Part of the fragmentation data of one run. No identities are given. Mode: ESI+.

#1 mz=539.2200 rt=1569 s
- MAJOR, over 15%: 313.2410 239.1202 257.1685
- MINOR, up to 15%: 191.0612 265.0781 355.2369 503.2407 221.0808 209.0091

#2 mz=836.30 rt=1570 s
- MAJOR, over 15%: 539.2791 313.2518 817.3074 575.4712 573.4579 591.3220 563.2266 574.4658 337.2897 818.3224 799.4213 335.2853 592.3976 561.2120 801.3817
- MINOR, up to 15%: 819.3752 800.4085 540.3239

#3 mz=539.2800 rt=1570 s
- MAJOR, over 15%: 313.2184 239.0882 257.2440
- MINOR, up to 15%: 355.1927 190.9516 314.2118 265.0990 521.2264 258.2937 503.1902 240.1843

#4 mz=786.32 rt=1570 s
- MAJOR, over 15%: 524.4392 313.2655 523.3885 511.2379 285.2158 512.2076 314.2308 540.2875 539.2436 286.2068 541.1993
- MINOR, up to 15%: 525.5154 542.0456 513.2686 750.3636 437.1662 438.1762 331.1919

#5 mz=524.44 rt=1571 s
- MAJOR, over 15%: 211.1078 239.0751 240.2386 212.2286
- MINOR, up to 15%: 151.0280 193.1176 221.0802 222.2775 152.1834 299.1726 165.1746

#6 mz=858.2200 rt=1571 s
- MAJOR, over 15%: 841.2324 615.3394 539.2232 511.2404 597.4938 313.3543 285.1769 613.5340 839.4557 339.3408
- MINOR, up to 15%: 565.3651 823.4472 559.2081 311.2510 512.2472 563.2064 267.2138 359.2696

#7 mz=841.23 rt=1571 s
- MAJOR, over 15%: 615.5305 823.3727 597.5603
- MINOR, up to 15%: 614.5864 259.2040 285.2395 313.3200 613.3854 539.3030 339.3763 559.3091 565.2914 787.4883 805.4905 241.1687

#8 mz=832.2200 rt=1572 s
- MAJOR, over 15%: 815.3149 589.4780 539.2394 313.2735 571.4449 259.2447 559.2484 333.2770
- MINOR, up to 15%: 797.4323 577.3256 241.1766 485.2155 331.1460 511.1766 575.2353 606.3879 813.3904 761.4278

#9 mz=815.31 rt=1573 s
- MAJOR, over 15%: 589.4669 259.2014
- MINOR, up to 15%: 797.4345 539.2483 571.4389 313.2878 559.2429 779.3884 241.2218 333.2095 761.3555

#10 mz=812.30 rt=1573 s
- MAJOR, over 15%: 539.3033 313.3020 549.4496 311.2414 551.4578 537.2838 540.2521 550.4798 567.3436
- MINOR, up to 15%: 511.2677 314.2632 285.1560 538.4171 339.2879 793.3469 312.2546 568.4196 465.1746

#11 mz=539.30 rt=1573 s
- MAJOR, over 15%: 313.1938 257.1546 239.1449 314.3199
- MINOR, up to 15%: 190.9841 264.9860 355.1957 240.0648 258.2075 521.1765

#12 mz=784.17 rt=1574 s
- MAJOR, over 15%: 523.3874 511.2207 313.2304 285.1941 539.2147
- MINOR, up to 15%: 540.9359 437.2361 749.5025

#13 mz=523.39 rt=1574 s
- MAJOR, over 15%: 211.1675 239.2484
- MINOR, up to 15%: 221.1710 165.1853 285.3004 269.2785 229.2157 193.2141 151.1433 295.3241 267.0565 297.0992

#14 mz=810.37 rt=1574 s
- MAJOR, over 15%: 539.2278 313.3041 549.4888 311.3117 537.2195 511.2748 567.4888
- MINOR, up to 15%: 793.2050 285.1767 565.2519 548.7120 538.5516 775.4695 465.2126 566.7147 547.4639 774.8386

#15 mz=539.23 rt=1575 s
- MAJOR, over 15%: 313.2341 257.2395 239.1244
- MINOR, up to 15%: 190.9007 355.2507 265.0741 521.2408 503.2415

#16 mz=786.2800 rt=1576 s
- MAJOR, over 15%: 523.4751 313.3015 511.2416 285.1942 524.4602 539.2852 512.2646 540.3004 314.2609 541.0859 286.2990
- MINOR, up to 15%: 749.4241 437.1718 541.9252 750.3967 525.5241 465.2662 331.1233

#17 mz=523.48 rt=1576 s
- MAJOR, over 15%: 239.1408 211.1195 212.1546 193.1167
- MINOR, up to 15%: 221.0515 240.1926 313.2562 151.0416 165.1428 151.9019 222.1705 269.2392 193.9947

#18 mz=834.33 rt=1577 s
- MAJOR, over 15%: 815.3557 589.4002 313.3116 539.3179 573.4841 817.3539 816.3881 591.4935 590.4802 571.4937 559.2732 259.1534 799.4455 335.3076 561.2695 333.2418
- MINOR, up to 15%: 540.2975 572.4649

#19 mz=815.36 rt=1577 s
- MAJOR, over 15%: 589.4193 259.2062 590.4619 313.2724 797.5295 539.3379
- MINOR, up to 15%: 571.5181 241.2034 559.2329 333.3025 485.2800 761.5004 260.1664 798.4291 779.3535

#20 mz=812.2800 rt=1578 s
- MAJOR, over 15%: 539.2769 313.2771 549.4410 311.2428 537.2206 540.3127 550.4608 567.4609 551.5890
- MINOR, up to 15%: 511.2090 314.3033 793.3339 285.2082 538.2433 339.2722 312.2695 775.3973 565.2897

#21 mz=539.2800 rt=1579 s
- MAJOR, over 15%: 313.2778 238.9812 257.1606 314.3210
- MINOR, up to 15%: 355.2867 264.9982 191.0036 258.2684 240.1125 312.3635 237.2405 311.3405 503.2969 521.3181 221.2019

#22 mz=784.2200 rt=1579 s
- MAJOR, over 15%: 523.4251 511.1893 313.2549 285.1855 539.2804
- MINOR, up to 15%: 540.9093 437.2280 749.5186 465.2621 512.1762

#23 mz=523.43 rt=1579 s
- MAJOR, over 15%: 239.1494 211.1400 151.1636
- MINOR, up to 15%: 295.3642 165.0713 193.0711 269.0275 237.2791 297.3357

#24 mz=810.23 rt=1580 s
- MAJOR, over 15%: 539.2053 313.2283 549.5342 311.2646 537.2424 547.4622 511.2263 285.2192
- MINOR, up to 15%: 565.3480 567.4481 548.6388 793.3748 339.3315 775.5088 540.2064 465.2949 309.2656 773.3154

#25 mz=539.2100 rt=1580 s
- MAJOR, over 15%: 313.3169 239.1109 257.1237
- MINOR, up to 15%: 264.9466 355.2341 190.9421 312.2970 521.1791 237.2271 503.2930

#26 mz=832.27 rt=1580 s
- MAJOR, over 15%: 589.3644 815.3632 539.2435 313.3303 571.4473 559.2542 259.1547 333.2689 797.4822 814.7576
- MINOR, up to 15%: 241.1660 511.2804 813.3417 587.4422 606.2442 331.1763 537.2916 485.2360

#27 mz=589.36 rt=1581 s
- MAJOR, over 15%: 313.3087 259.1960 571.5393 333.1886 241.1842
- MINOR, up to 15%: 315.2584 175.1539 311.3774 231.1973 331.3589 497.5302 285.2062 287.3251 307.0632 161.0869 515.4031

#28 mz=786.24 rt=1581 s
- MAJOR, over 15%: 523.4119 313.2778 511.2646 285.2536 524.4423 539.2460 540.2753 512.2864 314.2621 541.0933
- MINOR, up to 15%: 286.2938 437.2346 749.3876 542.0263 750.3596 331.1458 513.3254 465.2993

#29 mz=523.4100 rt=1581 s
- MAJOR, over 15%: 239.1180 211.0714 212.1236 240.0936
- MINOR, up to 15%: 151.0689 221.0920 192.9307 295.2585 164.9952 269.1869 285.3054

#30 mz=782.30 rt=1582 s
- MAJOR, over 15%: 511.1875 285.1816 521.4444 311.3142 537.2117
- MINOR, up to 15%: 539.3189 765.3132 747.3122 437.2774

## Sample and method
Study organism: Uncultured marine microbial community
Mass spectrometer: LTQ
This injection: material: marine particulate organic matter; method: positive ionization, LTQ; setting: water column depth 140 m; extract: intact polar lipids
Data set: Intact Polar Lipids from Marine Particulate Org Surface
